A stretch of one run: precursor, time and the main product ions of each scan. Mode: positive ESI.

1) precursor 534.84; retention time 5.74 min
# ++++ (>50%)
89.15; 103.14; 133.22; 517.80
# +++ (20-50%)
87.13; 173.54; 177.29; 518.80; 534.84
# ++ (5-20%)
91.39; 92.28; 93.47; 104.15; 131.20; 142.54; 147.21; 175.27; 219.72; 223.29; 235.35; 441.68

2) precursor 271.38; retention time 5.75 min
# ++++ (>50%)
271.47
# +++ (20-50%)
99.19; 271.38
# ++ (5-20%)
225.42
# + (<5%)
67.12; 109.21; 210.29; 225.33

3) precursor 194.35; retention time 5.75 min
# ++++ (>50%)
176.32
# ++ (5-20%)
133.22; 135.18; 166.29; 194.31; 194.35

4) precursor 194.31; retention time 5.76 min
# ++++ (>50%)
176.32
# ++ (5-20%)
133.22; 135.18; 166.29; 194.31; 194.35
# + (<5%)
58.12

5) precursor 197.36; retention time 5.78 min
# ++++ (>50%)
197.36
# ++ (5-20%)
73.01; 114.08; 115.08; 116.08; 173.54; 179.33; 197.30; 197.31
# + (<5%)
75.84; 81.15; 85.94; 91.04; 96.18; 99.34; 107.19; 113.09; 131.17; 133.23; 138.23; 141.61; 146.41; 154.45; 180.32

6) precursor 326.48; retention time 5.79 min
# ++++ (>50%)
326.48
# +++ (20-50%)
95.18; 175.29; 203.31; 280.43
# ++ (5-20%)
74.10; 99.08; 119.20; 161.26; 173.54; 193.31; 202.32; 220.35; 230.35; 248.37; 266.40; 294.42; 326.56
# + (<5%)
233.27; 285.35

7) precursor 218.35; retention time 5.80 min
# ++++ (>50%)
155.26
# +++ (20-50%)
97.16
# ++ (5-20%)
95.18; 113.21; 115.19; 201.31
# + (<5%)
71.12; 143.21

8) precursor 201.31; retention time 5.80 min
# ++++ (>50%)
97.16; 155.26
# +++ (20-50%)
95.18; 113.21; 115.19
# ++ (5-20%)
69.14; 71.12; 73.14; 137.23; 143.21; 173.54; 201.34
# + (<5%)
67.12; 109.21; 123.20

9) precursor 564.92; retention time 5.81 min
# ++++ (>50%)
89.15; 133.22; 547.88
# +++ (20-50%)
177.29; 548.88; 564.92
# ++ (5-20%)
87.13; 173.54; 173.55; 221.36
# + (<5%)
73.36; 90.15; 104.19; 131.20; 134.22; 175.27; 177.55; 184.02; 289.17; 309.50; 368.82; 415.67; 422.58

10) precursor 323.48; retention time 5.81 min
# ++++ (>50%)
120.20; 180.28
# +++ (20-50%)
84.13
# ++ (5-20%)
121.18; 144.21; 186.28; 246.36; 306.44; 323.48
# + (<5%)
116.19; 121.20; 131.18; 163.24; 181.28

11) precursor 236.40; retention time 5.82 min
# ++++ (>50%)
236.40
# +++ (20-50%)
195.28
# ++ (5-20%)
110.07; 136.25; 138.20; 173.15; 190.35; 204.34; 218.37; 236.36; 236.44
# + (<5%)
101.82; 114.05; 118.26; 127.10; 133.11; 154.10; 155.12; 169.37; 170.10; 173.54; 173.55; 176.25; 176.84; 177.15; 177.23; 208.22; 214.13; 219.37

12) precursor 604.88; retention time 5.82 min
# ++++ (>50%)
245.38
# +++ (20-50%)
189.30
# ++ (5-20%)
139.21; 157.24; 173.54; 213.32; 231.35; 246.39; 263.41
# + (<5%)
83.17; 85.11; 91.13; 111.19; 145.19; 175.27; 190.30; 232.43; 245.40; 264.41

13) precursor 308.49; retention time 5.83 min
# ++++ (>50%)
308.49
# ++ (5-20%)
137.20; 173.54; 246.43; 264.46; 267.42; 276.40; 290.46; 308.54
# + (<5%)
59.11; 173.55; 200.01; 224.39; 232.40; 247.86; 262.44; 276.43; 290.50

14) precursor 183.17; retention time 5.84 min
# ++++ (>50%)
114.08
# +++ (20-50%)
119.09
# ++ (5-20%)
57.00; 59.99; 73.01; 91.04; 93.16; 95.18; 97.16; 99.14; 101.06; 101.21; 123.20; 132.10; 137.23; 142.10; 142.12; 155.14; 160.13; 165.25; 173.54; 183.28; 183.33; 183.37
# + (<5%)
55.11; 84.05; 89.10; 96.06; 98.07; 109.17; 119.20; 129.09; 165.05; 174.81; 183.38

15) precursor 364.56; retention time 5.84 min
# ++++ (>50%)
165.25
# +++ (20-50%)
123.20; 170.29; 183.28
# ++ (5-20%)
74.39; 75.12; 137.23; 147.23; 151.25; 166.26; 173.54; 203.33; 323.47; 364.57
# + (<5%)
98.54; 109.01; 119.05; 185.03; 347.34; 364.62

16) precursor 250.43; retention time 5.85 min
# ++++ (>50%)
186.31; 214.37; 250.43
# +++ (20-50%)
232.40
# ++ (5-20%)
134.23; 250.39
# + (<5%)
59.11; 158.25; 162.25; 172.28; 173.54; 187.32; 199.33; 204.14; 206.32; 227.18; 232.31; 250.33

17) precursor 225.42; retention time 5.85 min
# ++++ (>50%)
207.39; 225.42
# +++ (20-50%)
118.10; 165.30; 225.35; 225.38
# ++ (5-20%)
85.04; 93.16; 94.17; 100.07; 114.08; 117.09; 144.10; 162.13; 166.22
# + (<5%)
81.15; 87.91; 99.06; 99.14; 126.22; 140.13; 141.14; 142.10; 144.14; 162.17; 164.84; 184.32; 185.17; 207.34; 207.35; 208.34; 215.76; 225.33

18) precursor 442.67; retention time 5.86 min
# ++++ (>50%)
227.35; 245.38
# +++ (20-50%)
189.30
# ++ (5-20%)
125.22; 228.36; 246.39
# + (<5%)
97.20; 171.27; 263.41

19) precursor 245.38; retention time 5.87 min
# ++++ (>50%)
55.11; 97.20; 125.22; 189.30; 245.38
# +++ (20-50%)
57.09; 83.17; 107.19
# ++ (5-20%)
55.07; 67.12; 69.10; 69.14; 79.13; 81.15; 115.09; 153.24; 171.27; 173.55; 177.15; 195.18; 205.17; 227.35
# + (<5%)
116.91; 121.85; 143.88; 190.18; 196.82

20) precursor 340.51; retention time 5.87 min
# ++++ (>50%)
340.51
# +++ (20-50%)
88.13; 280.43
# ++ (5-20%)
95.18; 102.16; 130.22; 161.26; 173.55; 175.29; 202.32; 220.35; 248.37; 262.40; 304.49; 322.52; 340.55
# + (<5%)
60.96; 314.92

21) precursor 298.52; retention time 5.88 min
# ++++ (>50%)
59.11; 147.25
# +++ (20-50%)
103.18
# ++ (5-20%)
165.28; 173.54; 281.47; 298.51
# + (<5%)
87.13; 89.15; 133.22; 205.35; 298.50

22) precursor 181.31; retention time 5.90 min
# ++++ (>50%)
117.09; 181.31
# +++ (20-50%)
140.13; 164.23
# ++ (5-20%)
56.11; 57.99; 84.13; 108.19; 126.22; 136.21; 173.54; 181.35
# + (<5%)
91.14; 93.16; 99.08; 135.21; 140.21; 163.24; 164.10; 173.55; 181.27

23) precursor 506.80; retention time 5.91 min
# ++++ (>50%)
147.19
# +++ (20-50%)
95.11; 145.21; 191.26; 453.70
# ++ (5-20%)
77.08; 118.15; 121.15; 148.19; 165.22; 173.54; 189.28; 233.35; 235.33; 243.40; 454.70
# + (<5%)
85.43; 94.87; 101.15; 169.39; 179.49; 229.76; 244.40; 315.20; 316.93; 323.47; 324.47

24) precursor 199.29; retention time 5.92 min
# ++++ (>50%)
74.17; 139.21; 167.24
# +++ (20-50%)
115.09; 199.38
# ++ (5-20%)
55.07; 55.11; 55.99; 72.12; 79.13; 83.17; 93.16; 97.06; 100.17; 108.06; 111.15; 111.19; 121.18; 135.21; 136.08; 158.31; 159.12; 173.54
# + (<5%)
67.01; 73.01; 90.96; 91.04; 115.15

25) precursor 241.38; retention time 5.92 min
# ++++ (>50%)
99.14
# +++ (20-50%)
107.19; 125.22; 241.43
# ++ (5-20%)
71.12; 115.24; 132.10
# + (<5%)
81.15; 127.20; 143.25; 150.13; 160.13; 173.17; 173.54; 178.16; 200.40; 201.19

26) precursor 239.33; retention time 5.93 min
# ++++ (>50%)
198.32; 239.41
# +++ (20-50%)
180.29; 197.31; 239.33
# ++ (5-20%)
89.15; 107.19; 108.20; 133.23; 134.24; 135.25; 136.26; 139.26; 162.26; 179.28; 181.32
# + (<5%)
72.05; 82.01; 91.07; 96.93; 126.12; 137.02; 145.11; 163.09; 208.22

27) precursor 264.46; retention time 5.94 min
# ++++ (>50%)
264.46
# +++ (20-50%)
264.42
# ++ (5-20%)
219.39; 246.43
# + (<5%)
81.15; 87.25; 91.73; 121.21; 173.54; 174.30; 177.33; 179.27; 223.31; 229.35; 246.39; 247.38; 258.90

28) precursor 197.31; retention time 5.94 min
# ++++ (>50%)
107.19; 133.23; 179.28; 197.31
# +++ (20-50%)
105.17; 135.25; 161.26
# ++ (5-20%)
91.14; 93.16; 95.14; 109.17; 119.20; 121.19; 151.26; 173.55; 179.33
# + (<5%)
73.01; 114.08; 123.17; 132.11

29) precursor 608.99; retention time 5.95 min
# ++++ (>50%)
89.15; 133.22; 591.95
# +++ (20-50%)
177.29; 592.95; 608.99
# ++ (5-20%)
87.13; 131.20; 134.22; 173.54; 221.36; 309.50; 547.88
# + (<5%)
76.20; 92.02; 94.02; 138.95; 142.58; 173.52; 173.53; 175.27; 188.75; 197.39; 307.87; 339.80; 390.34; 441.71; 445.76; 459.74; 562.73

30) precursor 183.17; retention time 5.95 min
# ++++ (>50%)
114.08; 119.09
# +++ (20-50%)
73.01; 132.10; 142.12; 155.14
# ++ (5-20%)
57.00; 59.99; 60.10; 67.12; 71.12; 81.15; 91.04; 95.18; 99.14; 119.20; 123.20; 125.18; 137.23; 142.10; 160.13; 173.55; 183.37
# + (<5%)
57.00; 62.44; 101.06; 127.93; 132.04; 142.26; 155.26; 183.17; 183.28

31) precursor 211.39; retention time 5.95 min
# ++++ (>50%)
193.36
# +++ (20-50%)
109.18; 211.39
# ++ (5-20%)
97.06; 110.19; 115.09; 129.08; 147.11
# + (<5%)
55.99; 95.15; 112.19; 123.21; 138.12; 152.22; 173.54; 173.55; 211.35

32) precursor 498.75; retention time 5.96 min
# ++++ (>50%)
301.46
# +++ (20-50%)
245.38; 283.43
# ++ (5-20%)
163.27; 173.54; 227.35; 265.41; 284.44; 302.47; 319.49
# + (<5%)
121.22; 135.25; 181.30; 191.30; 209.32; 246.39

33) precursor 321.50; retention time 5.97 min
# ++++ (>50%)
289.44
# +++ (20-50%)
321.50
# ++ (5-20%)
229.36; 290.45
# + (<5%)
216.34; 261.42; 321.54

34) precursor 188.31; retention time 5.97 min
# ++++ (>50%)
83.17; 111.19; 139.21; 156.26
# +++ (20-50%)
55.11; 69.14; 128.23; 174.29
# ++ (5-20%)
55.07; 67.12; 86.18; 93.16; 95.18; 110.21; 121.18; 138.23; 157.24
# + (<5%)
69.97; 124.09; 139.92

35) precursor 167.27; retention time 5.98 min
# ++++ (>50%)
107.19; 149.24
# +++ (20-50%)
79.13; 81.15; 109.17; 121.22; 167.27
# ++ (5-20%)
55.07; 85.04; 91.14; 93.16; 95.18; 97.16; 105.17; 131.22; 149.21; 167.32
# + (<5%)
69.10; 97.12; 167.24

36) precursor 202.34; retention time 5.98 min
# ++++ (>50%)
167.27
# +++ (20-50%)
107.19; 121.22; 149.24
# ++ (5-20%)
105.17; 109.17; 139.25; 185.30; 202.36
# + (<5%)
79.13; 81.15; 93.16; 95.18; 131.22; 173.54; 184.32

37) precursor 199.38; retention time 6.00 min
# ++++ (>50%)
199.38
# ++ (5-20%)
55.99; 74.17; 115.09; 115.20
# + (<5%)
73.01; 91.04; 92.01; 93.00; 97.06; 100.17; 111.08; 114.08; 118.08; 125.13; 126.09; 129.08; 136.08; 138.12; 139.18; 141.96; 147.11; 150.82; 154.11; 159.12; 173.54; 177.15

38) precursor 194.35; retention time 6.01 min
# ++++ (>50%)
176.32
# +++ (20-50%)
107.18; 135.18; 194.31
# ++ (5-20%)
58.12; 112.08; 120.20; 124.20; 134.23; 148.26; 166.29; 194.35
# + (<5%)
71.01; 71.03; 92.14; 106.17; 107.16; 110.07; 112.10; 130.15; 131.22; 133.22; 173.54

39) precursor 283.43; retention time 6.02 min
# ++++ (>50%)
99.14; 265.41; 283.48
# +++ (20-50%)
173.54; 247.38
# ++ (5-20%)
80.04; 81.15; 82.95; 85.15; 95.18; 107.19; 109.17; 109.21; 123.20; 142.04; 183.28; 205.33; 283.43; 283.54

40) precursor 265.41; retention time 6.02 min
# ++++ (>50%)
99.14; 205.33; 265.41
# +++ (20-50%)
85.15; 93.16; 121.22; 123.20; 181.27; 187.30; 247.38; 265.45
# ++ (5-20%)
61.05; 109.17; 119.20; 127.16; 144.04; 156.83; 170.00; 207.31; 219.35; 229.35; 248.06

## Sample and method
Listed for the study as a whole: Synechococcus, environmental samples
Mass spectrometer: Orbitrap ID-X
Material: algal extract
Extract: PPL solid-phase extraction
Method: Orbitrap ID-X, positive mode, MS2
Study: DOM Interlab-LCMS 2021 - lab13
Tags: DOM, Interlab study
